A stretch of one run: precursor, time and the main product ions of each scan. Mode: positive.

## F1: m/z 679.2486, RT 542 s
293.2140	5,
337.0554	8,
337.1017	47,
337.2716	3,
338.1154	8,
339.1071	4,
365.1346	100,
366.1381	26,
367.1343	5,
394.2906	5,
441.2997	4,
658.5328	5,
659.5330	5,
675.4999	4,
676.5436	10,
677.4568	6,
677.4999	6,
677.5500	7

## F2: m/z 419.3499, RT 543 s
91.0616	17,
123.1211	24,
153.0501	100,
154.0457	21,
181.0778	16,
187.0237	16,
191.1759	25,
203.7998	32,
373.0142	11,
377.3357	6,
390.2172	14,
401.2657	12,
417.3702	24

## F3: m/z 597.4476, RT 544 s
109.0798	6,
127.1145	6,
137.0764	6,
141.1153	6,
147.1130	6,
159.0795	6,
221.1058	5,
224.1964	9,
229.1419	10,
263.2524	7,
292.1913	6,
295.1979	7,
317.2028	20,
319.1947	11,
334.2595	8,
423.3704	8,
494.3526	7,
579.5332	7,
594.4166	7,
595.4134	13,
595.5151	8,
597.4467	100

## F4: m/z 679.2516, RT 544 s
155.1106	4,
207.1760	4,
233.0804	7,
254.1738	4,
268.2180	4,
337.1068	51,
337.2723	4,
338.0700	5,
338.1045	14,
365.1333	100,
366.0704	4,
366.1411	25,
367.1269	4,
367.1489	4,
393.3072	4,
394.2919	7,
395.3264	4,
676.4904	6,
676.5402	4,
676.5726	4,
677.4713	5,
677.5343	9

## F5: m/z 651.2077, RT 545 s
124.0890	3,
335.2619	4,
337.1009	100,
338.1054	22,
411.3713	4,
648.4987	9,
649.4771	5,
649.5239	4

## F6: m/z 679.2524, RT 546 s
101.0562	4,
107.0868	4,
109.1047	4,
153.0940	4,
182.1290	4,
216.8828	4,
217.1457	3,
225.1680	4,
239.2025	3,
243.1051	3,
337.1074	44,
338.0917	9,
339.0996	4,
340.7637	4,
365.1323	100,
366.1001	5,
366.1384	19,
394.2949	7,
399.2308	3,
508.2856	4,
676.4637	7,
677.4952	4

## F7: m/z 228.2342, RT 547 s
99.0450	30,
109.1035	39,
127.1128	100,
149.1381	30,
164.1553	34,
167.0931	18,
172.0451	22

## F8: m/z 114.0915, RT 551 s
113.0692	17,
114.0894	100,
114.2220	10,
114.5796	5

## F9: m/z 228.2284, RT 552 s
100.0323	20,
123.0847	22,
141.0917	25,
209.1022	17,
209.1501	41,
210.1469	5,
211.0937	30,
228.2314	100

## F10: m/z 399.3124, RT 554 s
85.0988	76,
99.0826	100,
163.0681	67,
169.0801	40,
199.0528	65,
205.1971	70,
219.0882	65,
233.1348	69,
291.2265	38,
313.2616	50,
314.1869	48,
341.1068	42,
353.2972	49,
365.0587	26,
397.1803	40,
397.2309	51,
397.3647	49

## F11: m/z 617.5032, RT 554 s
93.0743	63,
97.0396	42,
117.0945	45,
121.1052	42,
139.1187	45,
241.2219	33,
243.2010	54,
261.2268	45,
275.2264	35,
298.2713	46,
312.2162	31,
335.2403	51,
336.2301	41,
339.2864	100,
543.4631	48,
573.4883	35,
599.5094	54,
600.4896	52,
600.5297	32,
603.4512	34,
615.4348	39,
615.4849	85

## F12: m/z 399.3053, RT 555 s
95.0870	11,
121.0651	12,
140.0980	12,
141.1741	10,
187.1076	9,
271.1695	6,
337.0405	9,
337.0967	19,
379.3079	11,
379.3764	5,
399.3047	100

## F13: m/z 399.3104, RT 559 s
96.0506	20,
97.0693	66,
109.0984	41,
199.0770	31,
201.2339	41,
211.1336	25,
233.0024	43,
263.1602	34,
293.1590	40,
327.2799	39,
338.3274	34,
355.1872	28,
363.3105	50,
380.1970	31,
383.3781	24,
384.2664	39,
392.8551	42,
396.9984	48,
397.2472	81,
397.2919	100,
397.3235	40,
397.3719	76

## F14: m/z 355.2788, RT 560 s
109.0998	15,
146.0712	6,
237.0369	6,
338.3191	7,
353.3635	7,
355.2797	100

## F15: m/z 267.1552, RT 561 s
231.1687	4,
249.1570	11,
265.1167	9,
267.1534	100

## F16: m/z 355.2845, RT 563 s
177.0886	68,
243.1622	100,
279.2255	17,
335.2880	55,
353.1269	78,
353.2920	82,
353.3691	86

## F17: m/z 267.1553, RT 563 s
136.9956	73,
227.0459	100,
231.1445	53,
233.0764	73,
249.1439	89,
249.2604	79,
265.1489	51,
265.2518	60

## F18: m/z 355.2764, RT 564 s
197.0286	73,
216.1753	100,
353.2680	100

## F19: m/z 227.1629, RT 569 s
141.0892	46,
156.1398	44,
180.1255	53,
227.1642	100

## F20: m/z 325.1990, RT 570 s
211.1933	7,
267.1595	5,
308.2029	6,
325.1962	100

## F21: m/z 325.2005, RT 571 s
191.1411	8,
217.1537	5,
291.1186	9,
323.1498	16,
323.1891	4,
323.2948	6,
325.1981	100

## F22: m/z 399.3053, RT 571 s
268.1523	16,
273.1732	21,
339.1118	16,
355.1904	20,
358.3405	16,
397.2281	18,
397.2948	24,
397.3502	15,
399.3096	100

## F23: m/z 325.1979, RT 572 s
154.1192	13,
211.0707	7,
213.1614	3,
253.8873	5,
265.2285	9,
289.2472	9,
292.2139	2,
323.2654	5,
325.1955	100

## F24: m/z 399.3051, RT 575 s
94.0654	8,
163.1354	17,
299.1486	17,
339.1304	10,
343.1911	4,
366.2374	11,
383.1670	14,
397.2602	3,
399.3099	100

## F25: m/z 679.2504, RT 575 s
125.0964	3,
258.1381	3,
261.0599	3,
337.1016	55,
338.1118	7,
364.9106	3,
365.1320	100,
366.1366	20,
367.1185	6,
421.3496	4,
676.5676	3

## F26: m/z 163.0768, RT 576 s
105.0359	100

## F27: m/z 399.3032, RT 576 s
95.0779	44,
158.1051	53,
177.1607	17,
261.0587	35,
326.2235	22,
337.1059	100,
343.2508	34,
397.2694	42,
397.3720	27

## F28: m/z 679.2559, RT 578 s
167.1086	3,
337.1036	44,
338.0886	4,
338.1044	5,
339.1126	3,
365.1382	100,
366.0984	5,
366.1406	32,
677.5329	3

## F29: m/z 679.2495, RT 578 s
155.0933	4,
177.1373	4,
337.1051	66,
338.0928	5,
338.1138	7,
365.0393	5,
365.1369	100,
366.0880	7,
366.1365	20,
367.0395	3,
397.2934	3

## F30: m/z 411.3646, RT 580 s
107.0464	14,
123.1160	8,
130.0546	8,
157.1011	12,
163.1178	9,
177.1688	11,
191.1282	11,
196.1292	5,
239.1340	9,
286.2263	7,
302.2504	8,
310.1824	7,
313.2401	8,
411.3680	100

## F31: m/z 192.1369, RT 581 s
105.0648	23,
121.9843	10,
122.0969	14,
123.0918	10,
133.0569	13,
192.1360	100

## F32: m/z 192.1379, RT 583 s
105.0724	37,
150.0066	18,
192.1412	100

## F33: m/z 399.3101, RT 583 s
122.0897	3,
172.1145	8,
181.0537	10,
233.0676	9,
233.2170	4,
317.1908	6,
337.0841	8,
337.1094	9,
338.1261	6,
352.2957	7,
375.1965	6,
399.3044	100

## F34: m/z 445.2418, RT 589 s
149.0623	14,
177.0297	18,
179.0709	23,
202.9613	11,
315.0864	13,
333.0994	8,
345.1842	12,
371.1094	9,
389.1641	16,
425.3801	4,
443.2830	7,
443.3185	8,
443.3474	42,
445.2392	100

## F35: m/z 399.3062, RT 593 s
149.0612	13,
291.1007	7,
292.2122	7,
299.0988	8,
313.1277	10,
337.1087	21,
338.1061	9,
338.3252	6,
338.8541	3,
397.2662	11,
397.3232	12,
397.3661	6,
399.3082	100

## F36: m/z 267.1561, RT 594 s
186.0412	56,
249.1512	100,
265.1660	35

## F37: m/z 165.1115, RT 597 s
85.9445	9,
94.0585	12,
107.0583	9,
123.0894	10,
124.0853	8,
165.1106	100

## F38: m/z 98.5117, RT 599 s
78.0001	34,
87.0036	100,
89.0337	30,
90.9410	18,
91.9456	26,
92.9359	25

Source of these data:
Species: Homo sapiens
Mass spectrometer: maXis
Run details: clinical group: deceased; extract: 80% methanol; method: reverse phase C18, positive ESI, maXis II; treatment: decomposition of donor body outdoors; material: skin swab
Project: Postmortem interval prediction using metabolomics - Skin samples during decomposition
